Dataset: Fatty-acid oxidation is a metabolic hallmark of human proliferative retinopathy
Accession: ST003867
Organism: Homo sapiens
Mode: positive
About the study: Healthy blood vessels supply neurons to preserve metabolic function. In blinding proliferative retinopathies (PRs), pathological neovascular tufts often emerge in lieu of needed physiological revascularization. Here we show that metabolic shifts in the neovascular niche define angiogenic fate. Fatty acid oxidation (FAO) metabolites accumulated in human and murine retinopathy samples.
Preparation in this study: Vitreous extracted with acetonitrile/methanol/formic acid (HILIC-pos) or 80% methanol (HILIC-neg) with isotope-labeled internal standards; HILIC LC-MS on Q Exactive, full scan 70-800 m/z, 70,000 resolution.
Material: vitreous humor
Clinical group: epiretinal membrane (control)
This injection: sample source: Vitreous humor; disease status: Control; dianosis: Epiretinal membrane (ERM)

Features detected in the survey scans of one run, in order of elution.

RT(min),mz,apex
6.97,117.091,8.7e5
6.97,107.070,1.9e5
6.97,129.052,1.3e5
6.98,141.959,1.6e6
6.98,365.277,1.1e6
6.98,130.159,4.0e5
6.98,250.178,2.5e5
6.98,343.295,5.1e5
6.98,270.978,2.0e5
6.99,73.065,2.2e6
7.00,114.091,1.5e6
7.00,158.154,1.1e6
7.00,144.982,9.6e5
7.02,90.977,3.6e5
7.02,188.164,1.8e5
7.04,86.096,1.0e6
7.04,100.076,4.2e5
7.04,75.100,3.5e5
7.04,211.119,1.2e5
7.05,158.027,2.0e6
7.05,90.091,1.9e6
7.05,141.000,6.1e5
7.05,228.232,2.4e5
7.05,90.091,1.9e6
7.05,116.082,2.8e5
7.05,344.279,1.4e5
7.07,117.091,8.5e5
7.08,321.996,3.1e5
7.08,126.066,1.7e5
7.09,133.105,1.5e6
7.09,254.009,5.5e5
7.09,329.142,4.4e5
7.09,397.130,2.9e5
7.09,339.098,2.6e5
7.09,407.085,2.1e5
7.09,232.027,1.9e5
7.09,295.035,1.7e5
7.09,492.174,1.7e5
7.09,475.073,1.5e5
7.09,317.116,1.2e5
7.09,192.040,1.1e5
7.10,244.053,1.1e5
7.11,312.041,4.8e5
7.12,73.065,1.9e6
7.12,389.983,1.9e5
7.12,128.143,5.1e5
7.13,150.058,1.8e6
7.13,150.128,1.2e6
7.14,785.653,1.9e5
7.15,133.032,1.4e6
7.16,114.091,1.4e6
7.16,130.086,4.6e5
7.16,167.093,3.2e5
7.16,271.965,1.5e5
7.16,214.141,1.4e5
7.17,194.022,1.1e6
7.17,104.053,5.5e5
7.17,165.113,4.0e5
7.17,329.997,1.7e5
7.19,73.065,1.8e6
7.19,114.091,1.4e6
7.19,128.082,3.3e5
7.19,757.622,1.5e5
7.19,779.603,1.2e5
7.20,130.109,1.3e5
7.20,152.071,1.3e5
7.20,787.669,1.2e5
7.21,100.076,4.1e5
7.21,254.009,2.5e5
7.21,389.983,1.7e5
7.22,117.091,8.3e5
7.22,397.130,1.3e5
7.22,759.638,1.3e5
7.22,329.142,1.2e5
7.24,141.000,6.2e5
7.24,316.248,3.6e5
7.24,753.588,2.1e5
7.25,731.606,2.3e5
7.25,729.590,2.0e5
7.25,175.071,1.3e5
7.25,236.907,1.2e5
7.26,144.982,7.1e5
7.26,114.066,6.1e5
7.26,134.118,4.2e5
7.27,171.149,1.6e6
7.27,158.964,1.4e6
7.27,312.040,8.9e5
7.27,304.894,4.2e5
7.27,751.572,2.0e5
7.28,90.977,1.7e6
7.28,165.113,1.4e6
7.28,157.084,1.2e6
7.28,104.107,6.2e5
7.28,270.978,4.3e5
7.28,314.232,2.5e5
7.29,126.066,1.7e5
7.29,258.108,1.2e5
7.30,703.574,4.8e5
7.31,725.556,9.3e5
7.31,793.544,7.1e5
